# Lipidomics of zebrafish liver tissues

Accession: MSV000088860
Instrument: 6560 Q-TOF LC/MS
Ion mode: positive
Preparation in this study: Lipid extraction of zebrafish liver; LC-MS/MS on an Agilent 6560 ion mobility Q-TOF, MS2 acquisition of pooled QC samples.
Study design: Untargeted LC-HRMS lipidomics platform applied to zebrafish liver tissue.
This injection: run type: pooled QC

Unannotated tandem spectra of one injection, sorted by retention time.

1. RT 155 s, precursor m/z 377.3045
Product m/z: 359.2884,258.2279,245.1538,233.2170,227.1433,221.1818,197.1322,174.1384,163.1418,158.1070,124.1199,99.0436,82.0707,69.0717
intensity: 100,17,51,10,14,13,11,28,11,18,15,15,24,14

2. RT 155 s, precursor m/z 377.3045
Product m/z: 377.3005,360.2933,359.2874,297.2461,253.1891,245.1558,227.1738,227.1423,209.1309,208.1431,185.1328,127.0770,119.0868,99.0410
intensity: 14,6,100,6,7,5,7,10,4,5,7,4,5,4

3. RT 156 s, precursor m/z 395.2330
Product m/z: 359.2880,341.2760,340.2755,313.2783,301.1637,248.1749,245.2169,196.1439,163.1387,161.1332,155.1754,101.0609
intensity: 100,20,16,15,10,5,12,12,25,22,28,27

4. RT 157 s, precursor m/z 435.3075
Product m/z: 435.3013,401.3443,383.3302,293.2302,283.2404,271.2484,214.1263,173.1307,157.0530
intensity: 100,3,11,3,9,4,1,2,5

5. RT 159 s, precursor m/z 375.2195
Product m/z: 375.2164,334.1422,256.9693,74.0677
intensity: 100,4,6,29

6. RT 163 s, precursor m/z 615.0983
Product m/z: 580.3416,520.3527,513.2252,473.2523,225.1136,109.1005
intensity: 52,18,25,43,47,100

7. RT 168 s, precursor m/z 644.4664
Product m/z: 644.4578,635.8713,628.4417,627.4277,585.2764,531.3406,399.2898,309.1919,203.1302,87.0442
intensity: 41,7,9,12,7,4,15,5,5,100

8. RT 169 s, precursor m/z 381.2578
Product m/z: 381.2525,355.2704,344.9235,336.2838,323.2454,303.2673,299.1635,91.0530
intensity: 100,18,21,12,21,10,3,18

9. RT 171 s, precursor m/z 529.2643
Product m/z: 529.2577,521.2812,494.2940,371.2343,268.1328,186.1519
intensity: 100,12,6,14,11,8

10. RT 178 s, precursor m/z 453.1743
Product m/z: 389.3096,351.1293,210.1878
intensity: 22,100,32

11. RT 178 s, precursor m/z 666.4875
Product m/z: 632.4459,631.4407,617.8477,537.2613,437.3246,437.1934,387.7627,331.2102,305.2497,229.1428,162.1359,105.0711,89.0617
intensity: 6,12,8,18,6,8,19,4,100,31,9,22,5

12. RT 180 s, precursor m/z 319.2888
Product m/z: 151.0967,133.0821,107.0720,89.0608,71.0852
intensity: 12,5,14,100,37

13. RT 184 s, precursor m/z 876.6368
Product m/z: 876.6244,859.5988,609.4279,435.2934,280.0002,261.1720,233.1709,204.1348,203.1243,117.0910,115.0754,87.0449
intensity: 100,3,2,2,6,10,4,2,3,8,8,51

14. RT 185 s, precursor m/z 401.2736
Product m/z: 289.2768,91.0621
intensity: 37,100

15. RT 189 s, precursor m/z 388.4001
Product m/z: 344.2313,296.3331,207.0294,136.0629,91.0533,89.0601,81.0676
intensity: 16,59,11,18,100,7,14

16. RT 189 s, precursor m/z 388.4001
Product m/z: 297.3308,296.3320,126.0203,106.0511,91.0543,89.0576
intensity: 18,86,35,14,100,67

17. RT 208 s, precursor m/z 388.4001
Product m/z: 297.3354,296.3319,121.0647,91.0555
intensity: 5,100,16,89

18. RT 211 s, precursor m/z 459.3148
Product m/z: 399.3073,385.1883,363.3153
intensity: 61,14,100

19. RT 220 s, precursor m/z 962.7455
Product m/z: 962.7379,903.2994,666.4442,510.3313,509.3294,476.2749,174.1562,173.1528,159.1356,117.0894,115.1114
intensity: 100,2,4,2,26,7,10,35,3,5,14

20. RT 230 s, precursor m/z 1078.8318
Product m/z: 1078.8173,1035.5148,969.5709,530.3165,465.3382,405.3151,231.1963,174.1568,173.1535,115.1112,115.0768,101.0962,87.0423
intensity: 100,6,3,4,3,4,20,17,89,11,4,15,11

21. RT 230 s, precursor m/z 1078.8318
Product m/z: 1078.8186,405.3216,347.2765,173.1563,131.1056,117.0914
intensity: 100,5,2,3,4,13

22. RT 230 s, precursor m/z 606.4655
Product m/z: 606.4571,598.4579,589.4280,308.2676,307.2639,198.9446,133.0858,95.0862
intensity: 18,7,20,8,100,4,6,4

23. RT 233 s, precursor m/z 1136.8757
Product m/z: 1119.8376,599.4252,405.3177,347.2735,233.1768,173.1523,115.1107
intensity: 27,13,15,12,12,100,39

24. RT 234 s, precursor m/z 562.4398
Product m/z: 545.4019,308.2635,307.2647,89.0599
intensity: 17,6,100,33

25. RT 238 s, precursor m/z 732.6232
Product m/z: 680.5735,679.5677,662.5569,661.5551,619.5154,381.3221,372.1684,253.1938,227.1758,225.1609,183.1350,177.1275,93.0684,89.0624
intensity: 14,100,40,94,9,11,9,18,9,12,9,18,14,10

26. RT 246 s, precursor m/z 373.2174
Product m/z: 373.2134,317.1816,170.0941,159.0745,109.0994
intensity: 100,13,10,4,10

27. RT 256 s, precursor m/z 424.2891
Product m/z: 422.2768,364.3620,310.1339,282.1473,266.1523,265.1458,237.1489,222.1232,133.0811,125.0249,109.9988,96.9925,89.0589
intensity: 11,6,5,6,80,8,82,13,17,16,11,100,11

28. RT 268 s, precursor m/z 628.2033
Product m/z: 430.0868,429.0855,372.1036,371.1008,356.0692,355.0701,341.0178,282.0496,281.0505,267.9971,266.9989,223.0634,147.0660,73.0468
intensity: 7,12,11,22,15,100,9,5,22,4,20,35,5,22

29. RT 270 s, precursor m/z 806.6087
Product m/z: 806.5988,658.3921,336.3192,309.2783,81.0714
intensity: 100,4,5,19,10

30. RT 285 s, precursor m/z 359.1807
Product m/z: 317.1872,268.2967,201.1268,157.1005,149.0960,95.0855,91.0531,81.0701
intensity: 27,77,72,65,100,40,39,84

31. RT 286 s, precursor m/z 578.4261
Product m/z: 578.4178,544.3823,211.1456,184.0727,104.1068,69.0685
intensity: 100,10,5,11,37,9

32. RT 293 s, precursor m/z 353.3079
Product m/z: 353.3029,336.2617,97.0989,88.0753
intensity: 100,5,6,24

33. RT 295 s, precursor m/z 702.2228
Product m/z: 445.1231,430.0888,429.0888,372.1031,371.1002,356.0715,355.0693,341.0171,281.0511,223.0632,207.0313,149.0450,147.0656,73.0475
intensity: 6,11,43,7,37,6,100,30,34,14,7,7,9,8

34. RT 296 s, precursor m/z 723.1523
Product m/z: 723.1432,494.2911,412.9371,353.3040,325.2108
intensity: 100,6,4,6,10

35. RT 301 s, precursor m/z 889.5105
Product m/z: 598.4868,506.2320,505.2312,407.2538,117.0898,79.0537
intensity: 42,23,100,45,94,18

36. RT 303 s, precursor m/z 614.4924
Product m/z: 597.4544,510.4137,415.2558,227.1470,183.1021,135.1011,117.0907,89.0600
intensity: 100,40,81,63,43,64,36,84

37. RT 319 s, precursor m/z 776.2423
Product m/z: 445.1194,430.0913,429.0864,415.0359,372.0993,371.1014,355.0695,341.0174,297.0814,281.0516,266.9984,223.0636,184.0729,73.0463
intensity: 22,7,45,7,9,31,100,32,10,51,8,23,27,11

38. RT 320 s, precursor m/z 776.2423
Product m/z: 776.2328,742.1904,503.1050,445.1200,429.0880,372.1021,371.1021,355.0672,341.0182,297.0850,282.0490,281.0508,223.0635,184.0727
intensity: 13,11,39,46,25,9,100,36,10,20,9,23,12,17

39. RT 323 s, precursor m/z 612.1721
Product m/z: 372.1002,356.0661,355.0700,340.2922,297.0825,282.0534,281.0515,267.0014,223.0639,207.0321,133.1060,109.1055,73.0463
intensity: 4,21,58,5,9,8,100,14,42,12,5,4,5

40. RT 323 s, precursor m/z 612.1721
Product m/z: 612.1658,371.1048,356.0722,355.0683,325.2732,297.0832,283.0294,282.0547,281.0508,223.0636
intensity: 3,8,10,42,4,70,3,12,100,17

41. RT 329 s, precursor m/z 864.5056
Product m/z: 864.4927,806.4261,805.4193,681.4302,643.4699,429.0911,390.3730,245.0206,162.9556,86.0965
intensity: 100,7,73,7,2,4,3,7,13,17

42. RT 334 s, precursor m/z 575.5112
Product m/z: 575.5039,383.2384,238.2124,221.2287,158.0809,135.1194,83.0887,81.0702
intensity: 100,3,3,8,7,14,3,20

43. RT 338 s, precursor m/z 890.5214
Product m/z: 890.5084,832.5294,832.4418,831.4354,708.4459,707.4471,670.4866,550.3170,327.2649,184.0759,162.9539,86.0960,71.0732
intensity: 100,3,23,55,3,4,3,3,3,2,4,10,3

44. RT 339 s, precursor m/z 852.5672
Product m/z: 852.5550,184.0735
intensity: 100,44

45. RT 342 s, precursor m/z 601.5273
Product m/z: 381.2334,360.2534,133.0849,95.0889,69.0708
intensity: 37,62,25,100,43

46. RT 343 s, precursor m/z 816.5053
Product m/z: 816.4951,758.4249,757.4178,633.4296,627.5352,571.5429,283.0160,184.0723,173.1338,162.9513,86.0955
intensity: 100,34,95,28,3,17,5,91,4,4,31

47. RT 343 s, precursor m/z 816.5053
Product m/z: 816.4931,757.4225,633.4355,515.2656,184.0737,86.0932
intensity: 100,10,2,5,16,4

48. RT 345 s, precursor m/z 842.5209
Product m/z: 842.5098,784.4344,783.4348,660.4391,659.4393,420.9736,345.2058,184.0722,162.9551,86.0972
intensity: 100,17,55,3,20,4,7,25,23,25

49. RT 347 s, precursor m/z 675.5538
Product m/z: 675.5439,186.1359,184.0732
intensity: 46,3,100

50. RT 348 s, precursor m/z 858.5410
Product m/z: 858.5333,691.5145,207.9980,186.0773,184.0692
intensity: 100,4,10,4,16

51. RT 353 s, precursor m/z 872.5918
Product m/z: 872.5798,184.0737
intensity: 100,48

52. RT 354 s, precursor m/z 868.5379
Product m/z: 868.5256,810.4518,809.4515,685.4571,184.0707,162.9562,86.0966
intensity: 100,11,41,4,1,10,8

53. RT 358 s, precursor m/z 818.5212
Product m/z: 818.5102,760.4409,759.4355,184.0737,162.9559,146.1071,98.9838,86.0966,81.0705
intensity: 91,11,52,100,28,4,4,18,3

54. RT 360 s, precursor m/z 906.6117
Product m/z: 629.5479,553.3414,184.0734
intensity: 5,14,100

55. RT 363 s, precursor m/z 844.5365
Product m/z: 786.4565,785.5169,785.4543,682.6403,661.4446,251.3117,184.0730,162.9514
intensity: 20,12,100,47,7,20,49,19

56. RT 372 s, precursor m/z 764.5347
Product m/z: 764.5242,624.5080,623.5054
intensity: 38,13,100

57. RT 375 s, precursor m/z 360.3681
Product m/z: 268.2997,91.0554
intensity: 55,100

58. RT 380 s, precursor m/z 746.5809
Product m/z: 746.5707,184.0737
intensity: 100,53

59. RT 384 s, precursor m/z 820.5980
Product m/z: 820.5881,783.5803,492.3452,424.3220,185.0790,184.0732,86.0949,60.0805
intensity: 100,3,2,2,12,53,4,4

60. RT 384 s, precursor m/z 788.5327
Product m/z: 746.4816,745.4744,665.5186,648.5016,647.5019,626.5236,625.5168,211.1391,185.0740,184.0719,165.0029,164.0081,120.9667,105.1070
intensity: 21,85,5,19,100,6,30,6,7,45,6,81,20,3
